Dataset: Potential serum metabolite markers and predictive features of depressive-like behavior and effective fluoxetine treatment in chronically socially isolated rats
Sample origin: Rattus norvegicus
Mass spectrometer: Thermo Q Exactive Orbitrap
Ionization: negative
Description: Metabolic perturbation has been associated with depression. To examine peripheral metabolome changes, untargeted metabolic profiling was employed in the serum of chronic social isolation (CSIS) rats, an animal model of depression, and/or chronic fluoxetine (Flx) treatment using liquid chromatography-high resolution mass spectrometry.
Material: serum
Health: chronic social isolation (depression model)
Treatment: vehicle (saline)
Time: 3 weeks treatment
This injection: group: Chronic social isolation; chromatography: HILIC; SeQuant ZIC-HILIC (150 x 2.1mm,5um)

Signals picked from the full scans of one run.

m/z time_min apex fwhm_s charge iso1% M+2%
576.919 11.56 8.6e4 26 - - -
248.940 11.56 8.1e4 16 - - -
127.003 11.61 2.7e5 33 - - -
112.955 11.61 2.3e5 26 - - -
113.000 11.61 2.0e5 36 - - -
248.947 11.61 1.9e5 29 - - -
874.864 11.61 1.7e5 20 - - -
112.995 11.61 1.4e5 26 - - -
664.395 11.61 1.1e5 26 - - -
154.997 11.61 9.9e4 33 - - -
225.000 11.67 3.8e5 33 - - -
646.857 11.67 5.9e4 26 - - -
152.061 11.72 3.9e5 13 - - -
74.025 11.72 2.1e5 10 - - -
68.995 11.72 1.0e5 26 - - -
113.005 11.72 8.7e4 33 - - -
84.991 11.78 3.2e5 33 - - -
102.958 11.78 2.8e5 39 - - -
113.020 11.78 2.2e5 29 - - -
306.919 11.78 1.4e5 33 - - -
76.767 11.78 9.5e4 13 - - -
510.881 11.83 9.4e4 29 - - -
610.911 11.83 7.9e4 26 - - -
71.014 11.88 1.6e5 39 - - -
189.089 11.94 3.4e5 20 - - -
125.019 11.94 2.7e5 13 - - -
143.036 11.94 7.3e4 43 - - -
89.048 11.94 4.7e4 20 - - -
126.032 11.94 3.7e4 553 - - -
219.015 11.94 3.4e4 63 - - -
325.125 11.99 3.2e5 10 - - -
167.045 11.99 2.0e5 10 - - -
113.026 11.99 1.9e5 39 - - -
91.974 11.99 1.6e5 20 - - -
109.042 11.99 1.5e5 10 - - -
325.063 11.99 1.5e5 13 - - -
130.089 11.99 1.2e5 32 - - -
119.036 11.99 9.8e4 42 - - -
129.021 11.99 7.6e4 36 - - -
125.026 11.99 3.1e4 10 - - -
230.040 12.05 2.7e5 13 - - -
101.073 12.05 2.4e5 10 - - -
125.037 12.05 2.2e5 10 - - -
209.067 12.05 9.5e4 46 - - -
98.026 12.05 5.2e4 29 - - -
86.025 12.05 4.8e4 13 - - -
138.032 12.05 4.7e4 33 - - -
82.030 12.05 2.7e4 26 - - -
387.114 12.10 2.8e5 13 - - -
61.988 12.10 1.9e5 20 - - -
71.014 12.10 1.7e5 30 - - -
201.039 12.10 1.5e5 13 - - -
216.049 12.15 4.0e5 20 1 7 -
272.086 12.15 3.7e5 13 - - -
267.021 12.15 2.0e5 10 - - -
299.097 12.15 1.2e5 13 - - -
307.998 12.15 1.2e5 16 - - -
72.009 12.15 9.7e4 10 - - -
131.036 12.15 7.8e4 182 - - -
335.008 12.15 6.6e4 10 - - -
243.060 12.15 6.3e4 10 - - -
261.022 12.15 5.6e4 32 - - -
375.985 12.15 5.2e4 10 - - -
280.104 12.15 4.4e4 13 - - -
114.057 12.15 3.8e4 36 - - -
73.030 12.15 3.5e4 83 - - -
140.036 12.15 3.3e4 83 - - -
211.002 12.15 3.1e4 13 - - -
123.063 12.15 2.6e4 23 - - -
140.011 12.15 1.2e4 23 - - -
77.015 12.15 9.4e3 27 - - -
75.009 12.21 5.0e5 33 - - -
240.010 12.21 4.0e5 13 - - -
284.099 12.21 3.4e5 13 - - -
149.046 12.21 2.9e5 23 - - -
133.015 12.21 2.7e5 13 - - -
86.000 12.21 2.3e5 26 - - -
105.033 12.21 1.8e5 10 - - -
147.031 12.21 1.5e5 13 - - -
176.031 12.21 1.5e5 13 - - -
201.089 12.21 1.1e5 13 - - -
77.029 12.21 1.0e5 10 - - -
95.026 12.21 9.3e4 13 - - -
161.995 12.21 9.3e4 13 - - -
216.024 12.21 8.2e4 10 - - -
244.963 12.21 6.7e4 13 - - -
111.021 12.21 5.4e4 13 - - -
308.099 12.21 4.9e4 50 - - -
163.026 12.21 4.8e4 122 - - -
107.040 12.21 4.6e4 10 - - -
217.083 12.21 3.7e4 13 - - -
191.057 12.21 3.5e4 20 - - -
163.992 12.21 3.2e4 13 - - -
164.073 12.21 2.9e4 20 - - -
128.073 12.21 2.8e4 10 - - -
85.030 12.21 2.2e4 20 - - -
163.062 12.21 1.9e4 17 - - -
233.155 12.21 1.7e4 23 - - -
457.236 12.21 1.6e4 46 - - -
153.032 12.21 1.4e4 100 - - -
